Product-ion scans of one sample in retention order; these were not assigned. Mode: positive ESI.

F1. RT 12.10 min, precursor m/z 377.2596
# MODERATE, 5–30 %
81.070; 133.100; 147.118; 163.148; 175.142
# INTENSE, > 30 %
95.084; 107.086; 109.100; 119.087; 121.099; 123.116; 135.118; 149.131; 345.055; 346.058; 360.088; 361.083; 375.108

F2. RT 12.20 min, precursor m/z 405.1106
# MODERATE, 5–30 %
159.124; 163.135; 227.164; 315.095; 330.090; 341.071; 343.044; 344.079; 347.072; 357.064; 359.071; 373.085; 376.080; 391.095
# INTENSE, > 30 %
372.085; 375.073; 389.078; 390.097

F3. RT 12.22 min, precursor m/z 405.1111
# FAINT, ≤ 5 %
341.065; 343.044; 344.086; 345.101; 348.082; 357.059; 359.073; 360.078; 373.085; 389.089; 391.100; 392.111
# MODERATE, 5–30 %
347.077; 372.083; 375.069; 376.070; 390.094
# INTENSE, > 30 %
405.116

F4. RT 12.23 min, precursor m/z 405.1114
# FAINT, ≤ 5 %
329.065; 341.063; 343.042; 344.088; 348.076; 357.053; 359.076; 360.082; 361.090; 373.087; 376.071; 389.086; 391.094
# MODERATE, 5–30 %
347.074; 372.085; 375.070; 390.093
# INTENSE, > 30 %
405.117

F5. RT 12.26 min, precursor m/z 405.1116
# FAINT, ≤ 5 %
341.064; 344.087; 348.081; 357.057; 359.074; 360.082; 373.087; 376.074; 389.084; 391.098
# MODERATE, 5–30 %
347.075; 372.083; 375.070; 390.093
# INTENSE, > 30 %
405.117

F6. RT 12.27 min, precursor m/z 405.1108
# FAINT, ≤ 5 %
341.064; 343.044; 344.086; 348.079; 357.060; 359.076; 360.079; 373.087; 376.072; 391.096
# MODERATE, 5–30 %
347.075; 372.082; 375.070; 389.086; 390.093
# INTENSE, > 30 %
405.116

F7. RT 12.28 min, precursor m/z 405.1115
# FAINT, ≤ 5 %
329.063; 341.065; 344.087; 348.082; 357.059; 359.074; 360.077; 361.087; 373.086; 376.073; 389.086; 391.097
# MODERATE, 5–30 %
347.074; 372.081; 375.070; 390.093
# INTENSE, > 30 %
405.117

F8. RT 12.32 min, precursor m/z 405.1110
# FAINT, ≤ 5 %
341.065; 343.043; 344.088; 348.078; 357.060; 359.075; 360.076; 373.086; 376.072; 391.098
# MODERATE, 5–30 %
347.075; 372.082; 375.070; 389.085; 390.093
# INTENSE, > 30 %
405.117

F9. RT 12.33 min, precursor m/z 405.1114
# FAINT, ≤ 5 %
329.065; 341.065; 344.087; 348.079; 357.061; 359.075; 360.078; 373.084; 376.073; 389.086; 391.097
# MODERATE, 5–30 %
347.074; 372.082; 375.069; 390.092
# INTENSE, > 30 %
405.117

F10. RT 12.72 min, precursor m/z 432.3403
# FAINT, ≤ 5 %
79.049; 133.098; 271.243
# MODERATE, 5–30 %
84.080; 95.083; 145.102; 391.106; 414.329
# INTENSE, > 30 %
144.101

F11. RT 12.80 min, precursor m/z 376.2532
# FAINT, ≤ 5 %
109.099; 358.249
# MODERATE, 5–30 %
81.071; 93.067; 95.085; 107.085; 121.098; 121.123; 135.116; 149.129; 163.145; 209.126; 292.204; 293.183; 302.181
# INTENSE, > 30 %
376.258

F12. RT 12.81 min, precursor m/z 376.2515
# MODERATE, 5–30 %
107.088; 121.100; 122.103; 135.118; 137.144; 149.135; 163.145; 210.134; 275.173; 303.189; 358.246; 359.241
# INTENSE, > 30 %
81.068; 95.085; 209.126; 292.204; 293.187; 302.181

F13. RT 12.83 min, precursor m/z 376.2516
# MODERATE, 5–30 %
67.055; 93.072; 107.083; 119.082; 121.106; 133.101; 135.110; 148.115; 218.137; 219.114; 270.230; 294.194; 303.195; 358.246
# INTENSE, > 30 %
209.129; 292.201; 293.190; 302.184

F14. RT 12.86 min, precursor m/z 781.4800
# MODERATE, 5–30 %
95.085; 109.101; 119.085; 135.117; 145.101; 147.117; 159.116; 161.131; 173.131; 270.229; 288.241; 374.240; 376.259; 392.248
# INTENSE, > 30 %
269.225; 287.237; 373.237; 391.247

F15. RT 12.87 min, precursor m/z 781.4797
# MODERATE, 5–30 %
95.086; 109.101; 119.085; 135.117; 145.101; 147.116; 159.116; 161.132; 213.163; 270.228; 288.239; 374.241; 376.259; 392.250
# INTENSE, > 30 %
269.225; 287.235; 373.236; 391.247

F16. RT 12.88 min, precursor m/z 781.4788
# MODERATE, 5–30 %
95.085; 119.085; 121.101; 135.117; 145.101; 147.117; 159.115; 161.132; 173.131; 270.229; 288.240; 374.239; 376.258; 392.249
# INTENSE, > 30 %
269.226; 287.236; 373.236; 391.247

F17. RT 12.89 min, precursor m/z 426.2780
# MODERATE, 5–30 %
119.084; 135.116; 229.195
# INTENSE, > 30 %
81.069; 93.069; 95.085; 105.069; 109.101; 121.100; 131.084; 133.100; 145.100; 159.116; 161.131; 173.130; 213.161; 269.224; 287.237

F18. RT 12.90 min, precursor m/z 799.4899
# FAINT, ≤ 5 %
119.085; 147.120; 149.131; 159.114; 187.148; 259.238
# MODERATE, 5–30 %
145.101; 161.134; 270.227; 288.236; 374.238; 392.251
# INTENSE, > 30 %
269.227; 287.235; 373.234; 391.247

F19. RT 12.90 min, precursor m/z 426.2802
# INTENSE, > 30 %
67.054; 81.068; 95.084; 107.085; 109.100; 119.084; 121.100; 133.101; 135.114; 145.101; 147.117; 159.118; 161.130; 175.148; 213.165; 269.224; 287.239; 373.237

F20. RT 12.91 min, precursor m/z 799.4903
# FAINT, ≤ 5 %
137.132
# MODERATE, 5–30 %
95.085; 109.100; 119.086; 145.099; 147.116; 159.116; 161.132; 229.195; 270.232; 288.240; 374.244; 392.248
# INTENSE, > 30 %
269.224; 287.235; 373.237; 391.246

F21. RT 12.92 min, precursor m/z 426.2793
# MODERATE, 5–30 %
93.070; 105.070; 107.085; 147.118
# INTENSE, > 30 %
81.069; 95.086; 109.101; 119.084; 121.098; 133.098; 135.116; 145.101; 149.131; 161.128; 175.148; 213.163; 269.225; 287.232

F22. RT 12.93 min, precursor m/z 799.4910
# FAINT, ≤ 5 %
145.100; 161.131; 231.177; 393.253
# MODERATE, 5–30 %
119.085; 147.114; 270.228; 287.238; 288.237; 374.237; 392.250
# INTENSE, > 30 %
269.227; 373.236; 391.246

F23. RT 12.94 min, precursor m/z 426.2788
# INTENSE, > 30 %
81.069; 95.086; 107.086; 109.101; 119.084; 121.102; 123.117; 133.101; 135.115; 145.100; 147.115; 149.131; 161.132; 175.150; 187.146; 269.223; 287.238; 373.233

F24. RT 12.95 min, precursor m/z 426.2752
# INTENSE, > 30 %
81.068; 95.086; 105.068; 109.101; 119.085; 121.100; 123.115; 133.100; 135.114; 147.116; 149.132; 159.116; 161.134; 163.146; 175.148; 213.162; 269.225; 287.235

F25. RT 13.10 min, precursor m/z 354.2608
# FAINT, ≤ 5 %
109.102
# MODERATE, 5–30 %
113.093; 133.101; 135.114; 175.152; 177.122; 194.162; 283.228; 301.220; 319.213
# INTENSE, > 30 %
193.157

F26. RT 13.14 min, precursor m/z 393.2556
# MODERATE, 5–30 %
107.083; 119.087; 121.098; 123.118; 133.102; 135.117; 147.116; 149.131; 163.145; 173.131; 175.148; 271.243; 289.250; 377.260
# INTENSE, > 30 %
93.069; 95.087; 109.102; 376.258

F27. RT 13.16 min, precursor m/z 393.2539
# MODERATE, 5–30 %
81.068; 109.100; 133.100; 145.099; 147.113; 149.133; 163.145; 175.149; 271.245; 289.245; 377.265
# INTENSE, > 30 %
93.068; 95.086; 107.083; 121.101; 123.114; 135.118; 376.260

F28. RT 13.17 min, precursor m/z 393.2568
# MODERATE, 5–30 %
81.071; 83.088; 93.068; 107.086; 119.085; 123.116; 133.100; 135.117; 147.116; 149.132; 161.135; 271.244; 289.251; 377.258
# INTENSE, > 30 %
95.084; 109.101; 121.099; 376.259

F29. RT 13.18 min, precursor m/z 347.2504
# MODERATE, 5–30 %
123.118; 149.132; 159.116; 161.133; 175.147; 287.241
# INTENSE, > 30 %
81.069; 93.069; 95.085; 105.069; 107.085; 109.102; 119.084; 121.100; 133.101; 135.117; 147.116; 269.226

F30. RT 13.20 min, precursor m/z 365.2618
# MODERATE, 5–30 %
93.070; 147.116; 173.130; 175.146; 305.244
# INTENSE, > 30 %
81.068; 95.085; 107.085; 109.101; 121.101; 123.115; 133.100; 135.118; 149.132; 161.132; 163.148; 269.226; 287.235

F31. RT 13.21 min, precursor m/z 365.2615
# MODERATE, 5–30 %
83.085; 119.085; 133.102; 161.133; 163.149; 187.146
# INTENSE, > 30 %
81.069; 93.070; 95.085; 107.085; 109.101; 121.101; 123.117; 135.115; 147.117; 149.132; 269.226; 287.236

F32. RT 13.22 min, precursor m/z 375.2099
# MODERATE, 5–30 %
67.054; 95.082; 96.049; 113.094; 173.130; 191.140; 192.146; 193.186; 202.130; 219.135; 270.190; 279.170; 293.188; 297.181; 315.196
# INTENSE, > 30 %
83.049; 95.049; 201.127

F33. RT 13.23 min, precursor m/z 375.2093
# MODERATE, 5–30 %
67.053; 95.082; 113.096; 119.084; 133.101; 163.144; 175.145; 191.146; 192.150; 202.131; 269.187; 293.187; 297.178; 315.190; 316.194
# INTENSE, > 30 %
83.049; 95.048; 201.126

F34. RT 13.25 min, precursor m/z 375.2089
# MODERATE, 5–30 %
67.053; 95.086; 96.051; 113.097; 135.083; 173.129; 175.144; 191.140; 202.129; 219.139; 233.149; 269.186; 297.182; 333.211
# INTENSE, > 30 %
83.048; 95.049; 201.128; 315.198

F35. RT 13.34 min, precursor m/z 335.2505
# INTENSE, > 30 %
81.068; 93.070; 95.086; 105.070; 107.086; 109.100; 119.085; 121.100; 123.115; 133.102; 135.116; 147.116; 149.131; 161.131; 163.145; 201.160; 257.225; 285.219

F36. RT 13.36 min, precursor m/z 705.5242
# FAINT, ≤ 5 %
258.234; 285.234; 286.236
# MODERATE, 5–30 %
257.222; 275.235; 276.241; 304.235; 305.247; 317.248; 336.264
# INTENSE, > 30 %
303.233; 335.258

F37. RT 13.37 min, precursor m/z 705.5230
# MODERATE, 5–30 %
257.229; 275.234; 285.220; 304.239; 305.245; 317.244; 318.252; 336.267; 337.257
# INTENSE, > 30 %
303.231; 335.257

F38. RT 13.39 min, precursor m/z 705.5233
# FAINT, ≤ 5 %
286.223; 305.256
# MODERATE, 5–30 %
257.231; 275.240; 276.241; 285.220; 304.236; 317.246; 318.247
# INTENSE, > 30 %
303.229; 335.260; 336.255

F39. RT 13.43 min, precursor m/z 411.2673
# INTENSE, > 30 %
81.069; 83.085; 93.069; 95.086; 107.084; 109.101; 119.085; 121.101; 123.117; 133.099; 135.116; 147.116; 149.132; 161.130; 215.177; 271.241; 289.249; 393.261

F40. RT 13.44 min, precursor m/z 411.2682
# MODERATE, 5–30 %
93.070; 163.148; 175.149
# INTENSE, > 30 %
81.069; 83.084; 95.085; 107.085; 109.101; 121.099; 123.117; 133.101; 135.117; 147.115; 149.132; 161.132; 271.242; 289.252; 393.263

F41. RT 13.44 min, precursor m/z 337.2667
# MODERATE, 5–30 %
69.069; 83.085; 93.071; 119.085; 137.130; 147.116; 161.133; 163.148; 259.239; 287.241
# INTENSE, > 30 %
81.069; 95.084; 107.084; 109.101; 121.100; 123.116; 135.116; 149.131

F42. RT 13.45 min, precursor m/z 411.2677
# MODERATE, 5–30 %
93.070
# INTENSE, > 30 %
81.069; 83.084; 95.085; 107.085; 109.100; 121.100; 123.116; 133.100; 135.116; 147.117; 149.131; 161.133; 163.148; 215.178; 271.241; 289.251; 393.263

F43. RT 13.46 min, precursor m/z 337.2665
# MODERATE, 5–30 %
69.070; 83.086; 119.086; 133.099; 161.133; 163.148; 259.243; 269.222; 287.240
# INTENSE, > 30 %
81.069; 93.069; 95.085; 107.085; 109.102; 121.101; 123.116; 135.115; 149.132

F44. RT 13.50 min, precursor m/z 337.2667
# MODERATE, 5–30 %
69.069; 83.085; 93.069; 119.085; 133.101; 163.147; 177.160; 259.242; 269.223; 287.236
# INTENSE, > 30 %
81.070; 95.086; 107.085; 109.101; 121.101; 123.116; 135.116; 149.133

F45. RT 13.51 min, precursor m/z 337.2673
# MODERATE, 5–30 %
67.054; 69.069; 93.069; 133.101; 149.131; 163.146; 189.165; 259.242; 277.249; 287.234
# INTENSE, > 30 %
81.070; 95.085; 107.085; 109.100; 121.101; 123.115; 135.116; 147.115

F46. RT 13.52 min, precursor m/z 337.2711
# MODERATE, 5–30 %
83.085; 97.100; 161.130; 203.182; 259.242; 287.237
# INTENSE, > 30 %
81.069; 93.069; 95.086; 107.084; 109.101; 121.102; 123.117; 133.101; 135.116; 147.113; 149.132; 163.147

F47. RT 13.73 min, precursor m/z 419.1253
# FAINT, ≤ 5 %
325.060
# MODERATE, 5–30 %
109.111; 373.086; 386.087; 387.110; 389.083; 403.110; 404.106; 405.107
# INTENSE, > 30 %
419.131

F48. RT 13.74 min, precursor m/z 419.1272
# FAINT, ≤ 5 %
147.119; 358.107; 373.098; 374.087
# MODERATE, 5–30 %
361.091; 371.073; 386.094; 387.096; 389.078; 403.082; 404.109; 404.181
# INTENSE, > 30 %
419.132

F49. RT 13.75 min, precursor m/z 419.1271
# MODERATE, 5–30 %
285.254; 358.153; 360.201; 387.107; 403.106
# INTENSE, > 30 %
358.100; 361.094; 371.070; 373.089; 386.096; 389.077; 404.103; 404.184; 405.104

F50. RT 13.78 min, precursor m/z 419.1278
# FAINT, ≤ 5 %
109.100; 343.066; 358.106; 360.111; 362.080; 373.077; 387.098; 405.123
# MODERATE, 5–30 %
361.103; 371.077; 386.104; 389.086; 390.085; 403.089; 404.111
# INTENSE, > 30 %
419.132

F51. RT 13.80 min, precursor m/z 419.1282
# FAINT, ≤ 5 %
161.139; 339.089; 356.157; 358.112; 363.102; 371.179; 372.090; 373.088; 387.102; 405.131
# MODERATE, 5–30 %
361.086; 371.066; 386.092; 389.083; 403.094; 404.108
# INTENSE, > 30 %
419.134

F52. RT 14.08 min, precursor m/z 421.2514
# INTENSE, > 30 %
81.069; 95.085; 107.085; 109.100; 119.084; 121.100; 123.116; 133.099; 135.116; 147.118; 149.131; 161.132; 175.147; 187.147; 201.163; 257.227; 267.208; 285.219

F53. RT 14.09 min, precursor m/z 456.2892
# MODERATE, 5–30 %
107.084; 109.100; 121.101; 135.116; 147.116; 149.130; 161.128; 175.148; 258.223; 317.251; 390.236
# INTENSE, > 30 %
95.084; 257.225; 267.212; 285.218; 361.237; 371.221; 389.233

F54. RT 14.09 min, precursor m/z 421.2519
# INTENSE, > 30 %
81.070; 93.070; 95.085; 107.086; 109.100; 119.085; 121.099; 133.103; 135.116; 147.116; 149.131; 161.132; 175.148; 187.148; 201.163; 257.228; 267.210; 285.219

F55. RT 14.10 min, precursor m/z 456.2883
# MODERATE, 5–30 %
107.083; 109.101; 121.101; 135.116; 149.133; 161.132; 173.130; 175.146; 201.160; 258.227; 371.221; 390.236
# INTENSE, > 30 %
95.083; 257.227; 267.212; 285.217; 361.233; 389.230

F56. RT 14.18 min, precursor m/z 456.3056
# MODERATE, 5–30 %
121.103; 123.115; 135.114; 147.115; 161.131; 175.150; 201.162; 258.232; 286.222; 390.240
# INTENSE, > 30 %
149.135; 187.146; 257.226; 267.211; 285.220; 361.232; 371.218; 389.230

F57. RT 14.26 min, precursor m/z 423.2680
# MODERATE, 5–30 %
83.085; 119.085; 137.132; 147.116; 173.132
# INTENSE, > 30 %
81.070; 95.084; 107.086; 109.102; 121.101; 123.116; 135.117; 149.133; 163.147; 259.241; 269.226; 287.235; 319.262

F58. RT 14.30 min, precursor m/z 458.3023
# MODERATE, 5–30 %
107.089; 109.101; 121.099; 133.097; 135.120; 137.131; 149.133; 163.148; 288.238; 320.276; 363.251; 373.237
# INTENSE, > 30 %
95.083; 259.243; 269.227; 287.236; 319.263; 391.248

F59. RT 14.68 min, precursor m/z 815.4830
# FAINT, ≤ 5 %
137.125
# MODERATE, 5–30 %
145.104; 149.130; 197.139; 227.176; 267.210; 269.230; 287.235; 303.224; 371.221; 373.219; 389.312; 390.233; 391.238; 408.268
# INTENSE, > 30 %
285.217; 389.229; 407.237

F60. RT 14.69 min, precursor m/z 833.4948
# FAINT, ≤ 5 %
149.135; 285.280
# MODERATE, 5–30 %
257.229; 267.215; 271.238; 285.219; 371.221; 373.242; 375.253; 390.239; 391.238; 393.260; 407.244; 763.489; 779.473; 780.464; 781.487
# INTENSE, > 30 %
389.233

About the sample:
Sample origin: Eremophila galeata
Mass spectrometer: micrOTOF-Q II
Material: leaf extract
Phylogenetic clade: h11
Setting: eremean
Project: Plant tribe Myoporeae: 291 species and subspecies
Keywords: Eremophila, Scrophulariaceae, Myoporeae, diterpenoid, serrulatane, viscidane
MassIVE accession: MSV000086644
